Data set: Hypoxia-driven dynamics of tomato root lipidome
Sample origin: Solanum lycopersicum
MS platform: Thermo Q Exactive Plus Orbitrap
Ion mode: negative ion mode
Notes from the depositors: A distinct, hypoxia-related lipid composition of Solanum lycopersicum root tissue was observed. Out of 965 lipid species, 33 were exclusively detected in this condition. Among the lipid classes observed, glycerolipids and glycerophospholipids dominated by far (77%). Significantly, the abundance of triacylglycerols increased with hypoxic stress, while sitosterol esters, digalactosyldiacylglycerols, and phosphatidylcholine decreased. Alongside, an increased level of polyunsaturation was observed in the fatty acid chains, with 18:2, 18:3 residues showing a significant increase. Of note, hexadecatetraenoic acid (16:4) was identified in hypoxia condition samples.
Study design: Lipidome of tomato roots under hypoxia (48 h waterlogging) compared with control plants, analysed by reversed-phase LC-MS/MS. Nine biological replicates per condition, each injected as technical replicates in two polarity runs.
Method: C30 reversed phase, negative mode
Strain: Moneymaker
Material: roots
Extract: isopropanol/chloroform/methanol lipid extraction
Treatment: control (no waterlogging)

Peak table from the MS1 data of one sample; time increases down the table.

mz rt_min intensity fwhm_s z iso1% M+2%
113.024 28.70 1.8e5 11 - - -
257.876 28.70 5.6e4 84 - - -
195.879 28.73 6.8e4 102 - - -
294.950 28.81 1.5e5 109 - - -
254.875 28.81 7.1e4 58 - - -
162.887 28.81 6.1e4 171 - - -
355.074 28.84 6.7e4 88 - - -
663.666 28.84 5.2e4 36 - - -
249.089 28.86 5.4e4 18 - - -
194.878 28.89 1.0e5 128 - - -
190.880 28.89 9.3e4 107 - - -
252.877 28.89 8.8e4 101 - - -
161.889 28.89 6.0e4 123 - - -
290.866 28.92 5.4e5 583 - - -
288.865 28.92 3.8e5 157 - - -
287.866 28.92 3.6e5 488 - - -
284.867 28.92 3.5e5 507 - - -
258.876 28.92 1.3e5 125 - - -
289.866 28.94 2.3e5 149 - - -
248.949 28.94 5.4e4 70 - - -
116.920 29.00 3.3e5 16 - - -
292.868 29.00 2.3e5 567 - - -
250.965 29.00 1.2e5 78 - - -
677.682 29.00 9.0e4 34 - - -
286.866 29.03 2.2e5 428 - - -
144.027 29.03 1.5e5 73 - - -
272.020 29.03 6.4e4 83 - - -
248.831 29.03 5.0e4 49 - - -
112.980 29.05 2.2e5 36 - - -
479.162 29.05 5.0e4 138 - - -
112.998 29.08 8.5e4 54 - - -
231.885 29.08 5.2e4 83 - - -
212.845 29.11 8.9e4 10 - - -
146.922 29.11 6.8e4 23 - - -
158.889 29.11 6.0e4 84 - - -
146.965 29.16 1.7e5 138 - - -
170.943 29.16 1.5e5 588 - - -
314.097 29.16 1.2e5 153 - - -
129.975 29.16 9.0e4 71 - - -
164.888 29.16 8.7e4 218 - - -
255.876 29.19 8.4e4 96 - - -
248.971 29.19 6.3e4 76 - - -
369.194 29.19 6.1e4 31 - - -
103.039 29.22 2.3e5 175 - - -
112.946 29.22 1.9e5 11 - - -
551.541 29.22 5.8e4 134 - - -
153.868 29.27 5.0e4 91 - - -
146.922 29.30 5.4e4 24 - - -
116.920 29.35 2.9e5 23 - - -
112.980 29.46 2.4e5 47 - - -
113.024 29.46 2.0e5 15 - - -
112.946 29.46 1.9e5 19 - - -
213.847 29.46 1.3e5 107 - - -
705.713 29.46 6.3e4 55 1 48 -
235.855 29.46 5.8e4 66 - - -
197.081 29.46 5.7e4 722 - - -
260.878 29.51 5.1e4 120 - - -
216.848 29.54 1.3e5 118 - - -
255.822 29.57 1.1e5 110 - - -
221.082 29.57 5.5e4 134 - - -
208.848 29.59 4.3e5 134 - - -
214.846 29.59 3.3e5 136 - - -
180.859 29.59 3.1e5 138 - - -
211.850 29.59 3.0e5 128 - - -
178.858 29.59 2.0e5 154 - - -
174.860 29.59 1.8e5 159 - - -
176.858 29.59 1.4e5 136 - - -
439.416 29.59 1.1e5 194 - - -
113.023 29.62 3.0e5 31 - - -
112.998 29.62 8.6e4 16 - - -
369.243 29.65 5.3e4 18 - - -
112.981 29.67 2.5e5 36 - - -
395.998 29.67 5.1e4 193 - - -
206.850 29.70 5.5e5 162 - - -
112.945 29.70 2.2e5 18 - - -
537.525 29.70 8.4e4 109 - - -
180.855 29.78 6.6e4 120 - - -
733.745 29.78 5.6e4 47 1 63 -
112.980 29.81 2.4e5 23 - - -
182.861 29.81 1.3e5 141 - - -
259.816 29.84 7.0e4 87 - - -
154.014 29.84 5.2e4 128 - - -
411.385 29.84 5.1e4 155 - - -
257.819 29.86 1.2e5 134 - - -
214.851 29.89 3.7e5 147 - - -
196.854 29.89 8.4e4 175 - - -
468.451 29.89 5.3e4 105 - - -
565.557 29.94 5.6e4 144 1 58 -
177.859 29.97 1.9e5 149 - - -
179.859 29.97 1.1e5 134 - - -
182.856 29.97 9.7e4 133 - - -
211.846 30.00 9.2e4 65 - - -
193.854 30.00 6.4e4 136 - - -
509.494 30.03 9.8e4 146 - - -
761.776 30.03 5.0e4 42 - - -
593.588 30.03 4.9e4 133 - - -
397.163 30.05 8.4e4 82 - - -
179.856 30.05 6.7e4 112 - - -
339.200 30.05 5.6e4 113 - - -
496.482 30.05 5.2e4 50 - - -
